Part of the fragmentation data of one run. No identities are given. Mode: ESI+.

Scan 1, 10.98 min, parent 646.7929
337.1089 999
117.0895 413
563.3734 375
505.3359 310
447.2912 296
438.2892 284
380.2501 271
389.2505 255
409.2696 213
175.1365 210
467.3143 210
621.4208 197
409.7689 182
438.7953 167

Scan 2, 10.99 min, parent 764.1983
764.1972 999
117.0902 124
261.1344 114
409.2635 111
563.3734 108
679.4619 108
496.3392 102
505.3347 97
99.0798 95
175.1332 94
621.4149 92
273.1869 87
203.0928 83
467.3046 82

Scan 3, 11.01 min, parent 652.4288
337.1044 999
338.1092 204
648.7778 165
649.1162 139
649.4522 124
307.1055 78
203.0916 71
481.2315 70
505.3287 68
621.4145 63
209.0298 62
232.1152 56
563.3919 56
447.2977 54

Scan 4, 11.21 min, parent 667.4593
667.4590 999
447.2948 165
438.2983 128
380.2403 108
389.2532 86
467.3072 77
409.2678 77
563.3926 68
621.4178 62
622.4194 58

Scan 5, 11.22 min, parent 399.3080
399.3107 999
117.9603 140
115.9652 114
133.9735 91
247.9348 70

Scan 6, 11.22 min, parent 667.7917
667.7942 999
447.2944 78
438.2961 70
505.3388 62
496.3282 57
322.2040 56
409.2675 55
186.1266 51
175.1320 42
467.8226 40
261.1356 39
603.4240 39
313.1956 38
380.2503 38

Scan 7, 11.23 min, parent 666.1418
447.2931 999
389.2504 922
117.0919 764
467.3110 694
563.3845 670
505.3395 629
186.1248 623
175.1334 576
438.2854 464
380.7542 458

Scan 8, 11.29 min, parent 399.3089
399.3105 999
115.9656 123
133.9748 83
117.9611 59
109.1022 50
223.0128 42

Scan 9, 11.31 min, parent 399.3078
399.3100 999
352.6786 198
115.9639 102
117.9583 65
133.9740 61
223.0088 59
177.9833 55
131.9759 49

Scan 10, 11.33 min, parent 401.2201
399.3087 999
352.6810 260
353.6780 233
264.1028 219
115.9670 154
353.1829 140
248.0686 134
116.9738 115
147.1152 91
133.9751 84
117.9595 78
191.1424 72
354.1825 70
166.9885 69

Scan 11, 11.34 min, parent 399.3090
399.3092 999
352.6815 298
115.9642 125
353.1836 106
271.1109 89
353.6792 87
248.0688 81
147.1165 80
133.9736 79
264.1083 76
250.0636 58
397.2990 53
109.1025 50
149.9854 47

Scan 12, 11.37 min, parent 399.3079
399.3084 999
115.9650 222
352.6809 188
133.9757 107
248.0759 86
397.3044 82
147.1174 75
264.1043 71
116.9719 57
131.9749 53

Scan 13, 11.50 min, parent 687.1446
687.1412 999
505.3362 73
679.4580 60
621.4109 59
467.3144 57
447.2911 52
389.2533 51
409.2670 47
117.0894 45
563.3718 45
438.2822 41
496.3307 40
554.8786 39
680.4650 36

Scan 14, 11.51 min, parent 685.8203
563.3757 999
447.2930 994
438.2916 591
467.3143 591
505.3362 555
467.8165 528
621.4324 486
409.2696 481
679.4600 471
370.2877 445
351.2346 439
390.2482 408
496.8364 403
157.1034 398

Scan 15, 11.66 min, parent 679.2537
365.1382 999
337.1059 440
366.1405 232
338.1108 87
467.3083 55
409.2676 48
380.2417 47
496.3320 46
458.3196 41
621.4127 34
448.2924 33
389.2545 29

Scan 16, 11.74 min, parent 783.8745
783.8777 999
409.2675 126
496.3338 119
554.3779 103
554.8676 102
505.3382 76
447.3053 68
737.4949 67
525.3486 65
313.1989 63
738.5210 60
438.2932 55
496.8477 55

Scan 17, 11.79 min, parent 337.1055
337.1058 999
335.1831 149
115.9631 40
335.2213 40
131.0010 37

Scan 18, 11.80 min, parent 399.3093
399.3102 999
115.9650 115
116.9728 84
117.9600 47
393.9796 37

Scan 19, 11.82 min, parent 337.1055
337.1058 999
335.1816 109
115.9644 56

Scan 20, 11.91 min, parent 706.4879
706.4874 999
365.1373 455
366.1410 82
409.2698 56
467.3066 47
679.4583 45
496.3276 44
505.3386 42
117.0906 41
438.2863 40
186.1246 39
175.1390 36
583.3939 36
525.3524 35

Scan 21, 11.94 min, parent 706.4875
706.4863 999
365.1348 327
366.1437 76
438.2887 54
380.2531 41
175.1348 38
496.3351 36
621.4236 35
447.2863 30
186.1221 29
389.2456 29
679.4659 28
313.2038 27
409.2720 27

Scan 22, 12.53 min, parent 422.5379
149.0119 999
131.0019 637
167.0231 585
180.9882 291
152.9922 212
377.0196 154

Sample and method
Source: Homo sapiens
Instrument: maXis
Preparation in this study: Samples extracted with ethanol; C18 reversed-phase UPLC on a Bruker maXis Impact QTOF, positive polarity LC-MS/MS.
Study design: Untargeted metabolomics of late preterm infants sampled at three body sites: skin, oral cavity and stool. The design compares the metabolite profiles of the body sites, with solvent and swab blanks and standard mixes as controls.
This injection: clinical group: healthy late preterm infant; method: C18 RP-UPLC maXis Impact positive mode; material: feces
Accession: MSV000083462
